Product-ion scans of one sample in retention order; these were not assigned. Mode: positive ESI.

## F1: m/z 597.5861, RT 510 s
79.091 23
81.061 100
82.936 8
91.067 24
93.029 26
95.084 41
96.086 7
97.127 8
98.946 14
107.015 23
121.078 39
131.176 15
134.842 9
135.146 20
159.140 8
161.080 21
173.153 10
455.238 8

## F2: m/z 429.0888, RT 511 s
72.905 31
90.994 12
139.113 9
149.002 40
167.005 7
204.051 9
205.095 10
207.865 7
224.981 7
272.023 12
324.910 6
341.124 73
342.916 9
358.901 100
359.206 48
359.835 12
361.093 6
393.331 7

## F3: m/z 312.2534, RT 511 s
87.089 3
89.007 13
91.004 5
95.090 11
108.023 4
121.076 20
164.961 11
166.069 3
176.835 12
182.808 8
183.145 100
183.806 6
189.063 5
243.913 6
265.930 4
294.196 4
295.128 4

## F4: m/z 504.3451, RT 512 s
125.007 26
168.015 100
182.949 4
198.987 17
226.016 46
461.123 27
461.436 18
461.934 5

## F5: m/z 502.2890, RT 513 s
85.955 9
87.049 9
124.886 61
162.983 12
167.972 100
199.024 21
226.033 72
459.070 62
459.668 6
460.072 7
461.036 11

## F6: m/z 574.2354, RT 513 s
223.050 3
340.979 12
341.343 3
358.882 30
429.146 100
429.710 5
430.270 3

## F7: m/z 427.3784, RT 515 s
71.009 15
111.053 4
128.960 5
139.050 17
147.023 3
185.192 45
203.152 100
269.030 4

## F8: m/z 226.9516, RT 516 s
84.933 18
90.978 100
95.011 3
131.085 3
143.889 4
158.883 13
186.220 4

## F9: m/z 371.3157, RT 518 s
70.989 4
72.947 5
91.022 10
95.084 3
101.102 27
111.062 60
128.997 100
144.996 4
146.971 56
284.937 11
303.021 8
355.021 17

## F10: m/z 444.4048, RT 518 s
70.947 6
88.949 3
107.111 3
111.090 5
121.124 5
128.943 3
139.127 8
147.099 3
185.127 34
203.122 100
315.003 22
315.309 21
427.164 13
427.523 13

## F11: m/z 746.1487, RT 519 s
223.094 74
224.994 35
281.079 48
296.985 30
298.934 59
354.987 7
401.067 8
415.002 51
415.376 11
418.962 24
431.055 12
432.902 9
489.059 95
489.570 12
535.193 7
561.490 100
623.222 11
711.093 11

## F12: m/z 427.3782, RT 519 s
71.007 15
97.102 5
111.089 15
128.983 11
138.936 14
152.092 4
185.085 72
202.811 4
203.187 100
212.192 5
269.248 5
292.215 4
315.202 5
328.915 4
408.986 5
410.431 4

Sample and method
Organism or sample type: Komagataella phaffii
Mass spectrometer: Orbitrap ID-X
Study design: Lipidomics of the yeast Komagataella phaffii by reverse-phase LC-MS/MS and MSn on an Orbitrap ID-X. The data set serves lipid annotation using MS3 fragmentation; no experimental groups are compared.
Preparation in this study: Reverse phase Acquity HSS T3 column (2.1x150 mm, 1.8 um), ACN/water and IPA/ACN with ammonium formate and formic acid, 23 min gradient; Orbitrap ID-X, positive mode, MSn with ion trap MS3.
Run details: method: reverse phase, positive mode, MSn (MS3) on Orbitrap ID-X; material: yeast cells
Data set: Komagataella phaffii lipids RP IDX
